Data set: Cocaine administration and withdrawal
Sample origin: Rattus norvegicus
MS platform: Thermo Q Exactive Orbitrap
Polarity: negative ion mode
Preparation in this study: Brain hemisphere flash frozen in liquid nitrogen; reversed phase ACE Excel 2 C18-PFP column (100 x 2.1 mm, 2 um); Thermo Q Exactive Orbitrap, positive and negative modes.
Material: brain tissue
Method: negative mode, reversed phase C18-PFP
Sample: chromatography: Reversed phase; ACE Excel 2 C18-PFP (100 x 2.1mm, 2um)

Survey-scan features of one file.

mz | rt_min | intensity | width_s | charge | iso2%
233.0 | 0.55 | 1.1e5 | 2 | 1 | 5
133.1 | 0.58 | 7.3e4 | 3 | 1 | -
171.0 | 0.58 | 2.9e5 | 3 | - | -
101.0 | 0.58 | 2.6e5 | 2 | - | -
259.0 | 0.58 | 2.6e5 | 3 | 1 | 10
356.9 | 0.58 | 2.5e5 | 2 | 1 | -
117.0 | 0.58 | 2.4e5 | 2 | 1 | 2
269.0 | 0.58 | 2.3e5 | 2 | - | -
390.7 | 0.58 | 1.8e5 | 2 | - | -
454.7 | 0.58 | 1.7e5 | 2 | - | -
147.1 | 0.58 | 1.7e5 | 3 | - | -
366.8 | 0.58 | 1.4e5 | 2 | - | -
243.0 | 0.58 | 8.3e4 | 2 | - | -
176.9 | 0.58 | 4.8e4 | 2 | - | -
560.0 | 0.58 | 4.5e4 | 2 | - | -
386.9 | 0.58 | 4.4e4 | 2 | - | -
129.0 | 0.58 | 3.9e4 | 2 | - | -
96.9 | 0.59 | 8.5e5 | 2 | - | -
145.0 | 0.59 | 8.0e5 | 2 | - | -
292.9 | 0.59 | 5.3e5 | 2 | - | -
300.1 | 0.59 | 3.4e5 | 2 | 1 | -
397.9 | 0.59 | 3.4e5 | 2 | - | -
399.1 | 0.59 | 1.5e5 | 2 | 1 | -
495.7 | 0.59 | 1.1e5 | 2 | 1 | -
174.1 | 0.59 | 7.3e4 | 2 | - | -
531.7 | 0.59 | 5.5e4 | 1 | - | -
472.0 | 0.59 | 5.3e4 | 2 | 1 | -
131.1 | 0.59 | 5.2e4 | 2 | - | -
87.0 | 0.59 | 4.0e4 | 3 | - | -
289.1 | 0.59 | 3.9e4 | 4 | - | -
430.9 | 0.60 | 7.0e4 | 3 | - | -
335.9 | 0.60 | 6.6e4 | 2 | - | -
188.1 | 0.60 | 5.5e4 | 2 | - | -
672.7 | 0.60 | 5.4e4 | 2 | - | -
433.7 | 0.60 | 5.1e4 | 2 | - | -
573.8 | 0.60 | 5.1e4 | 2 | - | -
475.9 | 0.60 | 5.1e4 | 2 | 1 | -
175.0 | 0.60 | 5.1e4 | 2 | - | -
574.8 | 0.60 | 3.9e4 | 1 | - | -
237.9 | 0.60 | 1.8e5 | 2 | - | -
157.0 | 0.60 | 1.6e5 | 2 | 1 | 14
280.1 | 0.60 | 1.1e5 | 2 | - | -
518.9 | 0.60 | 9.4e4 | 2 | 1 | -
420.9 | 0.60 | 7.8e4 | 2 | 1 | -
378.0 | 0.60 | 6.6e4 | 2 | - | -
113.1 | 0.60 | 4.8e4 | 2 | 1 | -
800.0 | 0.60 | 4.1e4 | 2 | - | -
659.9 | 0.60 | 3.8e4 | 5 | - | -
333.1 | 0.61 | 2.1e6 | 2 | 1 | 3
146.1 | 0.61 | 9.5e5 | 2 | - | -
244.0 | 0.61 | 6.6e5 | 2 | - | -
140.0 | 0.61 | 4.4e5 | 2 | 1 | -
258.0 | 0.61 | 2.9e5 | 2 | - | -
323.1 | 0.61 | 1.4e5 | 2 | - | -
565.1 | 0.61 | 1.0e5 | 2 | - | -
426.9 | 0.61 | 1.0e5 | 2 | - | -
561.9 | 0.61 | 8.5e4 | 2 | - | -
464.0 | 0.61 | 7.6e4 | 2 | - | -
281.1 | 0.61 | 7.4e4 | 2 | - | -
102.1 | 0.61 | 6.8e4 | 2 | - | -
193.1 | 0.61 | 6.1e4 | 2 | - | -
287.0 | 0.61 | 5.6e4 | 2 | - | -
604.8 | 0.61 | 5.4e4 | 2 | - | -
441.0 | 0.61 | 5.2e4 | 2 | - | -
745.0 | 0.61 | 4.3e4 | 2 | 1 | -
839.8 | 0.61 | 4.0e4 | 2 | - | -
132.1 | 0.61 | 3.9e4 | 2 | - | -
218.0 | 0.62 | 2.3e5 | 2 | 1 | -
470.0 | 0.62 | 1.3e5 | 2 | 1 | -
329.0 | 0.62 | 8.7e4 | 2 | - | -
220.0 | 0.62 | 7.0e4 | 2 | - | -
358.9 | 0.62 | 6.6e4 | 2 | - | -
656.8 | 0.62 | 5.1e4 | 2 | - | -
364.9 | 0.62 | 5.1e4 | 2 | - | -
154.0 | 0.62 | 4.8e4 | 2 | - | -
515.8 | 0.62 | 4.5e4 | 2 | - | -
652.9 | 0.62 | 4.3e4 | 2 | - | -
646.8 | 0.62 | 4.2e4 | 2 | - | -
195.0 | 0.62 | 2.3e6 | 2 | 1 | 2
390.9 | 0.62 | 2.4e5 | 1 | 1 | -
165.1 | 0.62 | 1.9e5 | 2 | - | -
606.1 | 0.63 | 3.0e5 | 2 | 1 | 8
135.0 | 0.63 | 1.4e5 | 2 | - | -
302.4 | 0.63 | 1.0e5 | 3 | 1 | -
245.1 | 0.64 | 1.6e5 | 3 | 1 | 10
628.0 | 0.64 | 5.9e4 | 2 | 1 | -
330.0 | 0.64 | 4.3e4 | 2 | - | -
271.1 | 0.64 | 4.2e4 | 2 | - | -
208.0 | 0.64 | 3.8e4 | 3 | - | -
124.0 | 0.64 | 5.8e5 | 3 | - | -
104.0 | 0.64 | 9.3e4 | 2 | - | -
266.9 | 0.64 | 9.2e4 | 4 | - | -
236.1 | 0.64 | 8.4e4 | 2 | - | -
131.0 | 0.64 | 7.5e4 | 4 | - | -
228.9 | 0.64 | 7.5e4 | 2 | - | -
314.0 | 0.64 | 6.2e4 | 2 | - | -
335.9 | 0.64 | 5.8e4 | 2 | - | -
361.0 | 0.64 | 5.3e4 | 3 | 1 | -
377.0 | 0.64 | 4.5e4 | 4 | - | -
644.0 | 0.64 | 4.0e4 | 3 | 1 | -
